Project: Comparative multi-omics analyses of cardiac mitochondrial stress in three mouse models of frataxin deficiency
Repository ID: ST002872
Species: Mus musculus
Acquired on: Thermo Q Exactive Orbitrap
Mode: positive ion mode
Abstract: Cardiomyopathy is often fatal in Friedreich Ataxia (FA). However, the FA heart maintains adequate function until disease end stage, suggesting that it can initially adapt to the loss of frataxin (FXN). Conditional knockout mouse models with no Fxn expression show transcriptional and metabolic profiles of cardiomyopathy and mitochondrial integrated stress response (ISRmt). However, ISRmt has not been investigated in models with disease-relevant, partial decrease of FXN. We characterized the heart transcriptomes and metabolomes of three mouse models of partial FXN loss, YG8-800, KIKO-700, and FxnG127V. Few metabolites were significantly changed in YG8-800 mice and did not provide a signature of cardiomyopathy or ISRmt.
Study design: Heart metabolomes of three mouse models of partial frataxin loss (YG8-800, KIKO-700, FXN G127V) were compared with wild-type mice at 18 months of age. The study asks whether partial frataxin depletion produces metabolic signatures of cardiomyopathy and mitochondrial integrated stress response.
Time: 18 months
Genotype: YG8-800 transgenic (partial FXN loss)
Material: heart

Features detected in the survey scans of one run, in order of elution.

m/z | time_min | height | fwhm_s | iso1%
344.090 | 10.23 | 7.2e4 | 5 | -
735.098 | 10.23 | 6.9e4 | 6 | -
164.091 | 10.23 | 6.0e4 | 8 | -
622.100 | 10.23 | 5.9e4 | 6 | -
213.159 | 10.23 | 4.5e4 | 7 | -
747.113 | 10.23 | 4.4e4 | 5 | -
164.136 | 10.23 | 4.4e4 | 6 | -
105.074 | 10.23 | 4.3e4 | 8 | -
207.124 | 10.23 | 3.9e4 | 6 | -
166.086 | 10.23 | 3.7e4 | 11 | -
194.117 | 10.25 | 2.3e5 | 23 | -
140.010 | 10.25 | 2.2e5 | 10 | -
173.021 | 10.25 | 1.4e5 | 10 | -
153.033 | 10.25 | 1.2e5 | 10 | -
98.984 | 10.25 | 1.2e5 | 10 | -
172.116 | 10.25 | 6.9e4 | 10 | -
160.108 | 10.25 | 6.1e4 | 5 | -
164.143 | 10.25 | 5.4e4 | 5 | -
227.060 | 10.25 | 5.0e4 | 13 | -
146.980 | 10.25 | 4.1e4 | 6 | -
322.106 | 10.27 | 2.5e5 | 11 | -
162.076 | 10.27 | 1.3e5 | 6 | -
189.123 | 10.27 | 1.3e5 | 11 | -
179.063 | 10.27 | 9.5e4 | 10 | -
149.060 | 10.27 | 7.8e4 | 8 | -
92.016 | 10.27 | 6.9e4 | 7 | -
198.209 | 10.27 | 6.5e4 | 5 | -
267.171 | 10.27 | 5.5e4 | 19 | -
610.084 | 10.29 | 1.1e5 | 11 | -
955.642 | 10.29 | 9.9e4 | 5 | -
103.086 | 10.29 | 7.7e4 | 10 | -
80.049 | 10.29 | 6.7e4 | 8 | -
234.108 | 10.29 | 3.6e4 | 12 | -
230.044 | 10.31 | 2.0e5 | 12 | -
823.116 | 10.31 | 1.5e5 | 7 | -
884.621 | 10.31 | 1.4e5 | 7 | -
485.070 | 10.31 | 1.4e5 | 12 | -
144.982 | 10.31 | 1.3e5 | 13 | -
947.129 | 10.31 | 1.3e5 | 9 | 68
190.107 | 10.31 | 1.2e5 | 9 | -
